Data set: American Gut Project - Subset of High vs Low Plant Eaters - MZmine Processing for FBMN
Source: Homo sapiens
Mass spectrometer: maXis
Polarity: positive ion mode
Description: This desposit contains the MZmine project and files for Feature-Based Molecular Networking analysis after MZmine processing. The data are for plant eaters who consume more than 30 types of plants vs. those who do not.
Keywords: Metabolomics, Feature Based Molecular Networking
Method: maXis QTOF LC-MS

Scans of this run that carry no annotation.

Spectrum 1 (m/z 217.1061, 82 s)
84.080   110
110.106   80
111.042   107
113.965   101
137.140   107
142.081   89
153.075   172
163.035   58
173.083   193
174.971   77
189.964   104
201.946   83
211.209   89
212.992   114
217.107   1000

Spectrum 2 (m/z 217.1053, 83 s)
90.976   72
97.031   75
101.987   75
111.046   183
121.064   81
172.051   42
193.144   105
217.106   1000

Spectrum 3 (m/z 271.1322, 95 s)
93.071   112
109.065   146
147.045   160
156.078   105
158.946   68
161.065   71
170.169   68
173.987   139
174.917   85
181.041   153
205.092   153
207.019   75
244.135   122
246.997   116
252.130   126
263.934   143
266.916   119
271.133   1000

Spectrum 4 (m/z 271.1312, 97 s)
109.097   94
137.011   58
144.009   76
189.046   73
191.187   89
204.989   47
218.205   97
225.067   42
226.128   58
234.072   89
247.225   73
251.082   149
271.132   1000

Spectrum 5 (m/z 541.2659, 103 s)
481.264   119
482.291   42
539.268   1000
541.269   626

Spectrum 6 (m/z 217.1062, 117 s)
111.080   68
115.036   70
131.004   44
132.964   98
141.027   102
197.876   46
198.188   96
217.105   1000

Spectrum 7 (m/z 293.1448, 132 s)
89.058   63
102.092   30
119.003   43
144.074   33
145.018   66
161.060   67
163.028   146
181.035   44
183.080   33
189.046   34
205.088   33
207.055   155
233.066   66
251.078   227
271.132   35
277.098   89
283.176   29
293.146   1000

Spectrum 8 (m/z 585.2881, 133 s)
407.190   31
525.284   157
526.291   59
583.294   1000
585.289   829

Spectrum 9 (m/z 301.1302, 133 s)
116.963   388
125.026   291
138.035   535
146.035   275
147.038   915
160.047   926
178.999   523
182.061   760
203.073   349
204.072   810
205.016   1000
222.023   360
223.024   729
235.092   434
248.030   310
249.046   899
279.116   314
293.062   729

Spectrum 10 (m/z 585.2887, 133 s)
525.287   128
526.290   30
583.293   1000
585.287   679

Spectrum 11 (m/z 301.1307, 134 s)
134.972   208
146.040   367
147.039   1000
150.967   203
158.975   249
160.046   859
179.002   690
181.061   305
182.063   236
192.009   205
204.075   564
205.021   502
207.058   233
223.025   282
231.034   333
240.117   220
249.041   451
293.071   233

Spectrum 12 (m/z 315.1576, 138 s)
103.038   25
133.087   36
143.004   29
145.017   36
161.071   39
163.028   66
174.071   31
177.114   24
181.041   25
207.053   192
227.103   27
233.067   79
234.070   30
251.080   160
252.086   44
277.098   83
283.173   29
315.158   1000

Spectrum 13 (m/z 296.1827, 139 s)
80.053   324
87.045   40
89.059   1000
90.064   49
99.043   31
102.067   536
107.068   43
111.070   86
124.080   151
133.085   722
134.089   36
142.087   65
146.092   81
155.098   70
177.110   272
195.119   31
199.123   48
221.141   36

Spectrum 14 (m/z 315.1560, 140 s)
89.059   90
133.084   39
145.019   29
161.065   37
163.026   99
174.070   44
177.111   25
181.039   74
183.075   31
207.054   217
221.132   25
225.062   25
233.072   37
249.123   23
251.080   148
269.076   23
277.097   53
315.156   1000

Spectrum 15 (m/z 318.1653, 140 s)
80.053   43
87.048   21
89.058   194
102.066   151
124.079   46
132.079   23
133.086   323
146.095   45
165.030   19
171.121   19
177.111   47
211.045   21
227.196   21
255.074   27
316.159   139
316.196   20
316.659   58
318.164   1000

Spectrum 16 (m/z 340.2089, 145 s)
80.054   260
87.044   36
89.059   1000
90.063   43
102.067   249
107.070   40
111.072   38
124.080   152
131.071   31
133.085   692
134.089   41
146.094   85
155.099   102
164.106   35
177.111   166

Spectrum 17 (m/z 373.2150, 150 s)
80.054   199
89.059   1000
102.063   208
129.053   117
133.086   726
134.093   130
144.080   276
165.081   93
177.113   190
184.059   93
198.082   177
210.107   106
218.026   95
219.126   135
239.068   106
295.058   99
327.182   97
371.117   115

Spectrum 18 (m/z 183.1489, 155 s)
97.969   293
109.082   51
113.963   149
115.984   126
131.970   126
156.137   1000
157.141   158
159.968   205
161.099   116
175.026   177
177.957   181
177.979   88
179.100   149
183.147   582

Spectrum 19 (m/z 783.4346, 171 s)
89.058   30
95.083   17
133.086   15
167.068   22
169.099   19
183.105   14
187.079   15
216.134   35
265.164   17
320.121   15
418.261   17
525.290   17
595.322   18
779.471   24
780.377   18
780.477   21
781.392   18
783.435   1000

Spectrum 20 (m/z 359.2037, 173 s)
83.085   108
119.082   58
137.099   46
166.079   45
169.052   50
173.089   47
219.114   62
230.023   62
250.112   44
273.162   64
297.129   42
306.173   48
315.108   69
357.111   53
357.162   89
357.187   95
357.265   48
359.205   1000

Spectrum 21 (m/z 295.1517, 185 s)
79.921   231
119.091   185
120.082   90
126.095   90
132.090   113
133.104   170
156.030   80
168.099   129
177.130   280
185.073   126
224.976   100
233.121   231
235.125   185
237.113   90
237.154   203
241.060   85
273.136   126
295.151   1000

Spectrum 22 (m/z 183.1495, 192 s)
91.051   95
113.961   60
123.123   120
141.959   52
156.138   1000
158.971   87
159.970   318
183.152   500

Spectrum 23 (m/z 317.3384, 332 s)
81.087   206
83.103   93
85.118   54
95.105   225
97.123   72
109.124   65
111.141   94
123.145   53
211.250   37
255.289   1000
256.292   161

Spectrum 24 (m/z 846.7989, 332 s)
89.079   77
133.115   79
143.139   34
177.151   59
199.213   35
227.250   55
283.325   1000
284.329   195
785.733   40
829.770   42
844.780   40
846.797   193

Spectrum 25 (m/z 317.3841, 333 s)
77.066   44
81.098   325
83.115   251
91.085   50
93.100   64
95.120   1000
96.124   68
109.141   516
110.908   52
116.153   66
123.163   392
145.153   70
194.829   36
223.165   56
255.158   56
256.248   94
258.231   68
315.348   68

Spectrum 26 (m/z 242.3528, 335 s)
85.874   461
86.095   1000
216.201   577

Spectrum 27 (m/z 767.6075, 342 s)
89.065   96
133.095   103
177.125   60
309.302   1000
310.305   185

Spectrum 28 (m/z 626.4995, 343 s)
89.062   43
283.270   1000
284.275   191
609.472   71
626.500   61

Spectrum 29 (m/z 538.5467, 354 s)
89.078   41
133.114   40
283.324   1000
284.328   166
311.363   35
521.515   40

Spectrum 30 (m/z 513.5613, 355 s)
89.099   8
133.143   14
231.185   11
275.229   101
276.235   12
455.529   31
456.533   11
513.561   1000

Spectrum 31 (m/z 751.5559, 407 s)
199.170   989
200.173   122
227.201   1000
228.205   140

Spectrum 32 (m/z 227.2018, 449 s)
81.071   104
227.202   1000

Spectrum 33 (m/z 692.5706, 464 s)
81.070   19
87.043   15
143.107   89
171.144   26
175.131   22
199.172   26
227.202   456
228.208   77
255.229   38
283.264   63
311.299   77
312.300   15
339.275   14
367.359   32
368.366   14
552.551   17
692.570   1000

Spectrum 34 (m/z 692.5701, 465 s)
143.108   83
144.110   18
227.202   444
228.205   53
255.234   33
283.264   23
311.295   105
312.298   27
414.298   19
552.534   23
689.457   22
692.569   1000

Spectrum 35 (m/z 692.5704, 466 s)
143.088   15
143.107   119
171.140   26
175.145   20
199.171   49
227.202   397
228.207   62
255.232   54
279.134   19
283.266   28
311.300   115
312.298   51
367.356   19
414.303   30
551.337   15
552.542   16
689.454   26
692.569   1000

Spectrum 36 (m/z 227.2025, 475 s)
141.131   88
227.203   1000

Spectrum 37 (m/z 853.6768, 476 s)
149.023   7
199.171   58
200.174   9
227.200   16
255.237   10
283.264   80
284.269   42
285.266   7
309.280   47
310.285   9
311.296   77
312.300   34
313.299   11
849.723   20
850.660   27
850.729   17
851.669   9
853.677   1000

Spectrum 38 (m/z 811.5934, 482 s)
117.093   5
171.141   20
175.134   11
199.170   55
200.172   20
227.203   15
255.234   9
283.264   5
309.280   33
310.286   32
311.296   24
529.337   5
807.640   26
808.652   120
809.595   6
809.657   45
811.594   1000

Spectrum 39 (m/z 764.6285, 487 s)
83.086   8
87.093   6
95.085   8
171.136   8
199.134   7
199.171   18
227.202   203
228.208   29
255.233   167
256.237   25
271.226   9
283.267   18
284.266   7
308.263   7
309.281   13
311.296   18
764.628   1000

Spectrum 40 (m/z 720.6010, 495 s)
171.138   10
199.169   20
200.170   9
227.202   217
228.206   44
229.212   7
255.233   188
256.236   35
271.184   9
283.263   30
284.268   12
309.281   40
311.299   10
339.341   8
395.397   10
396.387   8
498.925   8
720.602   1000

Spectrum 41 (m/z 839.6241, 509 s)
227.203   77
228.204   30
283.266   12
309.280   51
310.282   33
311.290   6
557.368   6
835.670   33
836.683   123
837.688   46
839.625   1000

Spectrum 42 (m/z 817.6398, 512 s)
227.201   1000
228.205   126
283.267   45
309.280   876
310.285   199
311.293   89
813.607   360
814.610   275
815.614   79

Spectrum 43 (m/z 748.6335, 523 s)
227.203   276
228.209   37
255.234   92
256.227   12
283.263   141
284.266   42
309.280   103
310.279   22
311.290   13
552.390   11
746.622   22
748.631   1000

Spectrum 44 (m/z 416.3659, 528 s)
122.073   41
123.081   69
150.068   131
151.076   1000
152.081   93
163.078   53
176.084   37
177.091   108
191.108   139
205.121   47
416.366   821

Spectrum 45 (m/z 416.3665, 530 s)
122.073   53
123.081   114
124.084   33
135.080   41
137.060   56
150.068   91
151.076   1000
152.081   101
159.082   32
165.091   35
173.101   40
177.094   88
191.107   176
192.112   36
205.123   40
341.282   44
414.384   35
416.367   940

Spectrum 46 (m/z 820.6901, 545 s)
227.201   118
255.233   419
256.236   45
283.263   77
309.282   259
310.286   46
311.296   157
818.669   134
820.689   1000

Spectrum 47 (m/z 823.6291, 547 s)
98.983   6
179.181   6
227.201   40
255.231   24
256.239   8
283.263   28
309.280   19
310.279   18
311.296   23
541.376   13
800.736   6
819.670   12
820.545   9
820.690   165
820.952   6
821.320   6
821.691   60
823.628   1000

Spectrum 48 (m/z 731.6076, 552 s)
227.202   711
228.204   107
255.233   859
256.237   140
283.265   1000
284.266   172
311.296   622
312.299   169

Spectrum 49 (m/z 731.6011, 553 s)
227.202   1000
228.206   163
255.233   829
256.237   128
283.265   750
284.267   87
311.296   758
312.300   167

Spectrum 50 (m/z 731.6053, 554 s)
227.202   988
228.204   172
255.233   510
256.237   90
283.265   676
284.268   86
311.296   1000
312.300   296
313.305   31

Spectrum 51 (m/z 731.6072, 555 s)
204.194   30
227.201   1000
228.205   188
229.205   36
255.234   514
256.236   51
283.264   364
284.269   118
311.296   931
312.298   234
313.303   38
687.446   46

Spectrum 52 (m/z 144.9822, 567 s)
121.965   1000
122.960   112
123.880   43
123.967   75
131.963   109
144.985   112

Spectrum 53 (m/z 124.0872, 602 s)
123.088   49
123.112   83
123.963   531
124.087   1000

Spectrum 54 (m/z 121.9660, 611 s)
77.038   78
121.965   1000

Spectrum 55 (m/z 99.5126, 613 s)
79.000   234
88.002   430
96.011   370
97.011   1000
97.934   140
98.010   153

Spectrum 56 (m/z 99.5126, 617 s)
77.997   36
79.000   60
87.005   571
88.003   103
88.025   92
90.950   86
93.011   31
95.983   38
96.009   1000
97.010   771

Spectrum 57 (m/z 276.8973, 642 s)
122.881   189
168.922   379
169.936   366
177.862   165
185.931   222
186.937   263
193.907   181
201.923   292
203.937   576
210.258   218
211.941   161
213.923   1000
220.902   165
231.933   346
252.956   284
253.885   481
254.950   362
275.104   214

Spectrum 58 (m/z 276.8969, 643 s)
168.924   312
169.932   703
179.924   237
183.911   201
186.936   251
197.890   229
201.924   204
203.933   158
204.946   416
211.921   201
213.883   308
213.923   1000
215.902   269
224.876   201
226.902   136
231.933   588
253.881   194
272.869   183

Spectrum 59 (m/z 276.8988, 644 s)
131.975   189
160.914   270
169.933   421
183.909   262
186.941   340
203.941   317
211.934   205
213.884   321
213.924   1000
226.896   413
231.938   923
236.937   228
237.101   185
249.729   185
253.878   317
254.951   189
265.146   208
276.899   205

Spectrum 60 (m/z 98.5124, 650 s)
87.005   862
88.954   153
90.949   73
95.012   260
96.010   1000

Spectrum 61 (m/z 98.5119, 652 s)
83.087   109
86.004   194
87.004   369
90.949   84
96.010   1000

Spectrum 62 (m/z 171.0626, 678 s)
87.945   100
114.978   122
131.929   115
148.021   96
165.949   44
167.955   152
171.062   1000

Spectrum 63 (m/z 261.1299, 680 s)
163.143   100
196.917   97
205.004   103
209.885   35
224.171   103
227.800   97
261.130   1000

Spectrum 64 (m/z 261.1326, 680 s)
84.956   143
199.921   104
218.127   164
231.250   95
261.131   1000

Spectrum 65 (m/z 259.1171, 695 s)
171.074   232
212.204   139
230.250   139
259.114   1000

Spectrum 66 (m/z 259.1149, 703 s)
111.118   165
115.077   124
147.089   142
149.133   243
160.008   165
163.150   197
197.072   161
240.276   339
257.306   161
259.114   1000

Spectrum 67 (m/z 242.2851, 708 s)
224.168   64
242.284   1000

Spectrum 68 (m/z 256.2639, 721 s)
255.126   120
255.160   88
256.262   1000
256.298   162

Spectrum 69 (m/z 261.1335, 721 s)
236.885   73
244.038   113
259.113   91
261.137   1000

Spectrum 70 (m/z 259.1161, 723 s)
218.871   98
230.247   84
240.232   57
240.269   50
257.264   80
259.115   1000

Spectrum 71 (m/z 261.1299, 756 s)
95.061   102
98.977   88
131.971   102
161.004   88
199.936   119
201.159   64
218.867   58
219.869   112
226.892   227
227.901   81
231.900   112
238.819   68
250.905   78
254.890   125
261.128   1000
